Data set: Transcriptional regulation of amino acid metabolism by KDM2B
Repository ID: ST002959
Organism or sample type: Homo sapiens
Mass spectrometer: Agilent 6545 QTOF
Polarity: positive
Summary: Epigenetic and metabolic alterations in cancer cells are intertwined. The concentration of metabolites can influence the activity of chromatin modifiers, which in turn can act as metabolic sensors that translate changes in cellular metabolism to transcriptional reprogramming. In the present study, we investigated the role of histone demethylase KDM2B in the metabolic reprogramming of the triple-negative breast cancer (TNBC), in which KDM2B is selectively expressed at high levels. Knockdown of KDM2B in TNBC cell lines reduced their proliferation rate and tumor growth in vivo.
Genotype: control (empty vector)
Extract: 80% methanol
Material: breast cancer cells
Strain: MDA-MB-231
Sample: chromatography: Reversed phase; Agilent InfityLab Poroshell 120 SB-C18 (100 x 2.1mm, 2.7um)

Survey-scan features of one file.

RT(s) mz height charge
98 362.010 2.8e5 -
98 208.081 2.0e5 -
99 946.727 1.0e6 2
99 639.153 4.6e5 -
99 1124.740 4.1e5 1
99 191.146 2.4e5 -
99 244.128 1.8e5 -
100 162.022 1.5e6 -
100 97.731 1.1e6 -
100 142.032 5.5e5 -
100 173.091 4.1e5 -
100 793.187 4.1e5 -
100 321.085 3.8e5 -
100 512.559 3.2e5 2
100 933.246 2.6e5 -
100 157.122 1.9e5 -
100 922.759 1.8e5 -
100 213.159 1.8e5 -
100 1075.802 1.1e6 2
100 1100.269 1.1e6 2
100 245.059 7.2e5 -
100 307.102 5.7e5 -
100 292.076 5.2e5 -
100 274.103 4.7e5 -
100 540.161 4.4e5 -
100 322.070 4.2e5 -
100 181.044 3.4e5 -
100 131.053 2.9e5 -
100 105.648 2.1e5 -
101 647.164 1.1e6 -
101 247.139 4.9e5 -
101 397.164 4.2e5 -
101 583.202 3.9e5 -
101 668.085 3.0e5 -
101 1086.791 2.6e5 1
101 269.283 2.3e5 -
101 111.044 2.2e5 -
102 251.069 1.5e6 -
102 638.159 1.3e6 -
102 113.021 5.1e5 -
102 361.001 3.1e5 -
102 735.118 1.9e5 -
102 129.066 1.6e5 -
102 134.045 1.4e6 -
102 158.044 1.0e6 -
102 231.097 6.0e5 -
102 91.039 4.0e5 -
102 669.093 3.0e5 -
102 196.180 2.9e5 -
102 751.113 2.0e5 -
103 198.037 1.3e6 -
103 135.027 1.1e6 -
103 190.963 5.9e5 -
103 325.106 4.9e5 -
103 233.982 4.6e5 -
103 815.086 4.4e5 1
103 379.128 4.0e5 -
103 473.137 3.0e5 -
103 229.154 2.1e5 -
103 867.998 2.0e5 -
104 205.064 1.1e6 -
104 412.138 9.6e5 1
104 221.981 9.2e5 -
104 101.003 9.0e5 -
104 288.203 6.1e5 -
104 80.025 5.7e5 -
104 659.137 3.2e5 1
104 526.181 3.1e5 -
104 189.955 1.6e5 -
104 712.091 1.6e5 -
104 81.017 1.6e6 1
104 368.147 1.5e6 1
104 365.111 8.0e5 -
104 352.055 6.8e5 1
104 225.622 6.4e5 2
104 180.069 6.1e5 -
104 450.238 5.3e5 1
104 157.035 4.5e5 -
104 650.944 4.0e5 1
104 207.966 3.8e5 -
105 171.026 1.0e6 -
105 444.030 8.1e5 -
105 131.034 6.9e5 -
105 188.035 5.3e5 -
105 257.053 3.3e5 -
105 375.198 3.3e5 -
105 459.169 2.5e5 -
105 278.116 2.3e5 -
105 384.143 2.2e5 -
105 500.153 1.9e5 -
105 410.025 1.8e5 -
105 202.070 1.7e5 -
106 247.128 1.6e6 1
106 98.984 1.3e6 -
106 264.155 1.1e6 -
106 169.035 7.9e5 -
106 250.037 7.5e5 -
106 428.036 7.4e5 -
106 206.102 5.6e5 -
106 132.102 2.9e5 -
106 322.106 8.4e5 1
106 420.056 3.0e5 -
106 200.932 2.6e5 -
106 403.029 1.6e5 -
107 405.209 1.5e6 -
107 348.139 1.5e6 -
107 320.144 5.7e5 -
107 160.144 5.1e5 -
107 382.127 4.4e5 1
107 143.034 3.3e5 -
107 178.950 2.7e5 -
108 147.029 1.6e6 -
108 407.043 9.4e5 1
108 236.998 8.7e5 -
108 349.124 7.9e5 1
108 157.013 6.5e5 -
108 230.989 6.1e5 1
108 606.918 6.1e5 1
108 111.008 5.6e5 -
108 529.983 4.8e5 1
108 422.036 3.2e5 -
108 429.025 2.3e5 1
108 608.089 2.2e5 -
108 186.076 2.1e5 -
108 276.986 2.1e5 -
108 757.088 1.7e5 1
108 405.008 1.6e5 -
108 752.941 1.6e5 -
109 139.002 1.4e6 -
109 195.976 7.5e5 -
109 251.105 5.3e5 1
109 531.136 5.1e5 1
109 366.096 5.0e5 1
109 291.950 4.1e5 -
109 238.091 3.8e5 -
109 321.128 3.1e5 -
109 155.081 2.9e5 -
109 87.081 2.5e5 -
109 256.078 2.5e5 2
109 292.958 2.1e5 -
109 302.134 1.8e5 -
109 267.100 1.2e6 -
110 248.149 7.3e5 -
110 174.112 7.2e5 -
110 208.063 4.2e5 -
110 245.076 3.1e5 -
110 326.095 1.8e5 -
110 253.121 1.8e5 -
110 361.207 1.6e5 -
111 234.096 7.8e5 -
111 304.113 7.5e5 1
111 120.981 3.7e5 -
111 303.184 3.4e5 -
111 149.012 1.8e5 -
111 133.079 9.4e5 -
111 436.149 6.0e5 1
111 297.111 3.3e5 1
112 134.060 6.5e5 -
112 196.077 6.1e5 1
112 154.086 4.6e5 -
112 209.096 2.0e5 -
112 195.081 1.8e5 -
112 309.893 1.6e5 -
113 119.086 4.1e5 -
113 500.118 1.9e5 -
113 163.060 1.8e5 -
113 223.074 1.7e5 -
113 514.108 1.6e5 1
113 332.075 3.3e5 1
113 278.571 2.8e5 -
113 202.179 2.7e5 -
113 483.992 2.4e5 1
113 161.969 1.6e5 -
113 526.953 1.6e5 -
114 328.105 1.5e6 1
114 310.094 1.1e6 1
114 164.984 6.9e5 -
114 290.134 5.6e5 -
114 129.102 4.0e5 -
114 167.971 3.0e5 -
114 118.979 2.5e5 -
114 337.159 2.5e5 -
114 162.969 1.9e5 -
114 312.109 1.6e5 -
114 592.940 1.6e5 -
114 193.987 1.6e5 -
115 380.112 1.5e6 -
115 187.126 6.7e5 1
115 186.058 2.4e5 -
115 113.060 1.6e5 -
116 215.138 1.9e5 -
116 139.086 1.9e5 -
116 107.070 4.2e5 -
116 174.013 3.1e5 -
116 447.086 2.0e5 -
117 314.084 1.5e6 -
117 190.107 1.3e6 -
117 96.042 7.5e5 -
117 440.097 6.4e5 1
117 360.139 4.4e5 -
